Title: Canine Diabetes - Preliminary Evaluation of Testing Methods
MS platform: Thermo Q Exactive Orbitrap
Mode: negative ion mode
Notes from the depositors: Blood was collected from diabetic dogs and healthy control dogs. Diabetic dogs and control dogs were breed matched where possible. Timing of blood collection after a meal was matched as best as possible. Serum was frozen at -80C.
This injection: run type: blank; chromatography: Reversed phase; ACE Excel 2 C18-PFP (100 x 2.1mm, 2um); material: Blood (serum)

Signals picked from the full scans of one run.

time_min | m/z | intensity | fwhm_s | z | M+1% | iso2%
8.55 | 329.1604 | 3.1e4 | 3 | - | - | -
8.56 | 257.0342 | 1.3e5 | 2 | 1 | 9 | -
8.56 | 263.0512 | 5.5e4 | 3 | - | - | -
8.56 | 325.0214 | 3.5e4 | 2 | - | - | -
8.57 | 156.9754 | 6.3e4 | 20 | - | - | -
8.58 | 93.0074 | 8.5e4 | 2 | - | - | -
8.59 | 181.0141 | 3.1e4 | 3 | - | - | -
8.59 | 154.9283 | 3.2e4 | 87 | - | - | -
8.60 | 175.0974 | 9.0e4 | 12 | 1 | 10 | -
8.60 | 317.1239 | 5.7e4 | 2 | 1 | 16 | -
8.60 | 94.9247 | 5.1e4 | 16 | - | - | -
8.60 | 307.0954 | 3.9e4 | 2 | 1 | 23 | 30
8.60 | 130.9656 | 3.7e4 | 87 | - | - | -
8.62 | 187.0975 | 6.2e4 | 3 | - | - | -
8.62 | 154.8986 | 5.7e4 | 87 | - | - | -
8.62 | 156.8954 | 4.0e4 | 87 | - | - | -
8.63 | 98.0244 | 7.4e4 | 3 | - | - | -
8.63 | 277.0328 | 3.8e4 | 2 | - | - | -
8.64 | 361.2232 | 2.4e5 | 2 | 1 | 20 | 3
8.65 | 215.0924 | 3.1e4 | 3 | - | - | -
8.65 | 229.1080 | 3.3e4 | 5 | - | - | -
8.66 | 198.0866 | 1.2e5 | 2 | - | - | -
8.66 | 187.0070 | 1.1e5 | 3 | 1 | 9 | 6
8.66 | 192.0665 | 3.2e4 | 2 | - | - | -
8.67 | 98.0244 | 7.2e4 | 4 | - | - | -
8.68 | 93.0075 | 8.5e4 | 3 | - | - | -
8.68 | 449.1680 | 3.8e4 | 2 | 1 | 27 | -
8.68 | 304.9139 | 1.6e5 | 88 | - | - | -
8.69 | 295.0951 | 3.1e4 | 2 | - | - | -
8.70 | 145.0870 | 4.4e4 | 14 | - | - | -
8.70 | 179.0348 | 4.1e4 | 5 | - | - | -
8.71 | 429.2105 | 5.1e4 | 3 | 1 | 19 | -
8.71 | 160.9762 | 3.2e4 | 88 | - | - | -
8.73 | 98.0244 | 7.5e4 | 3 | - | - | -
8.73 | 293.0797 | 6.0e4 | 2 | 1 | 12 | 30
8.73 | 239.0918 | 3.8e4 | 2 | - | - | -
8.73 | 217.1080 | 9.3e4 | 3 | 1 | 13 | -
8.73 | 261.1342 | 7.0e4 | 2 | 1 | 14 | -
8.73 | 257.1030 | 4.3e4 | 2 | - | - | -
8.74 | 166.9243 | 2.0e5 | 88 | - | - | -
8.74 | 228.9938 | 7.4e4 | 23 | - | - | -
8.75 | 372.9013 | 5.2e4 | 87 | - | - | -
8.75 | 239.0536 | 6.6e4 | 5 | 1 | 10 | -
8.75 | 127.0765 | 6.1e4 | 5 | - | - | -
8.75 | 294.8851 | 3.3e4 | 86 | - | - | -
8.75 | 481.2654 | 6.3e4 | 2 | 1 | 27 | -
8.76 | 182.9885 | 2.6e5 | 26 | 1 | 4 | -
8.77 | 347.1347 | 6.0e4 | 2 | 1 | 23 | -
8.77 | 93.0074 | 8.6e4 | 5 | - | - | -
8.78 | 98.0244 | 6.6e4 | 1 | - | - | -
8.79 | 182.8963 | 3.7e4 | 87 | - | - | -
8.80 | 481.2656 | 5.8e4 | 2 | 1 | 26 | -
8.81 | 93.0075 | 8.6e4 | 5 | - | - | -
8.81 | 226.9276 | 4.9e4 | 87 | - | - | -
8.82 | 157.0870 | 5.6e4 | 15 | 1 | 6 | -
8.82 | 284.0118 | 3.8e4 | 2 | - | - | -
8.82 | 286.0098 | 3.5e4 | 2 | - | - | -
8.82 | 347.1346 | 5.8e4 | 2 | - | - | -
8.82 | 305.1605 | 5.2e4 | 2 | 1 | 17 | -
8.83 | 185.0818 | 3.9e4 | 3 | - | - | -
8.84 | 92.9745 | 4.1e4 | 7 | - | - | -
8.85 | 198.0867 | 1.4e5 | 2 | - | - | -
8.85 | 98.0245 | 7.0e4 | 4 | - | - | -
8.85 | 228.0973 | 3.4e4 | 2 | - | - | -
8.86 | 200.1291 | 1.2e5 | 2 | 1 | 12 | -
8.87 | 207.0120 | 1.1e5 | 4 | 1 | 17 | 6
8.87 | 201.1133 | 9.1e4 | 3 | 1 | 11 | -
8.87 | 201.0769 | 6.2e4 | 2 | 1 | 6 | -
8.87 | 259.1184 | 5.3e4 | 2 | - | - | -
8.87 | 92.9745 | 3.5e4 | 1 | - | - | -
8.89 | 92.9276 | 7.1e4 | 22 | - | - | -
8.90 | 175.9594 | 1.7e5 | 193 | - | - | -
8.90 | 176.9520 | 4.3e4 | 88 | - | - | -
8.92 | 317.1604 | 4.4e4 | 3 | 1 | 20 | -
8.93 | 361.2231 | 2.2e5 | 3 | 1 | 21 | 3
8.93 | 90.9800 | 3.4e4 | 19 | - | - | -
8.95 | 234.9115 | 3.8e4 | 87 | - | - | -
8.96 | 179.0348 | 5.6e4 | 4 | - | - | -
8.97 | 259.1185 | 3.3e4 | 3 | - | - | -
8.97 | 300.9020 | 4.3e4 | 87 | - | - | -
8.98 | 335.1249 | 1.4e5 | 2 | 1 | 20 | -
8.99 | 93.0075 | 9.1e4 | 10 | - | - | -
8.99 | 229.1080 | 4.6e4 | 3 | - | - | -
9.00 | 231.1236 | 7.6e4 | 2 | 1 | 11 | -
9.01 | 94.9247 | 5.2e4 | 20 | - | - | -
9.02 | 104.9537 | 2.0e5 | 88 | - | - | -
9.02 | 173.0819 | 1.2e5 | 3 | 1 | 10 | -
9.02 | 232.9146 | 1.1e5 | 87 | - | - | -
9.02 | 92.9276 | 7.1e4 | 5 | - | - | -
9.03 | 88.0036 | 8.0e4 | 36 | - | - | -
9.03 | 317.1606 | 3.5e4 | 2 | 1 | 9 | -
9.04 | 178.9489 | 1.2e5 | 187 | - | - | -
9.05 | 429.2104 | 5.8e4 | 5 | - | - | -
9.06 | 149.0243 | 6.6e4 | 17 | - | - | -
9.07 | 199.0975 | 1.1e5 | 3 | 1 | 12 | -
9.07 | 93.0075 | 8.6e4 | 4 | - | - | -
9.07 | 98.0245 | 6.8e4 | 17 | - | - | -
9.08 | 92.9276 | 7.2e4 | 22 | - | - | -
9.12 | 93.0075 | 8.7e4 | 3 | - | - | -
9.13 | 136.9324 | 3.3e4 | 87 | - | - | -
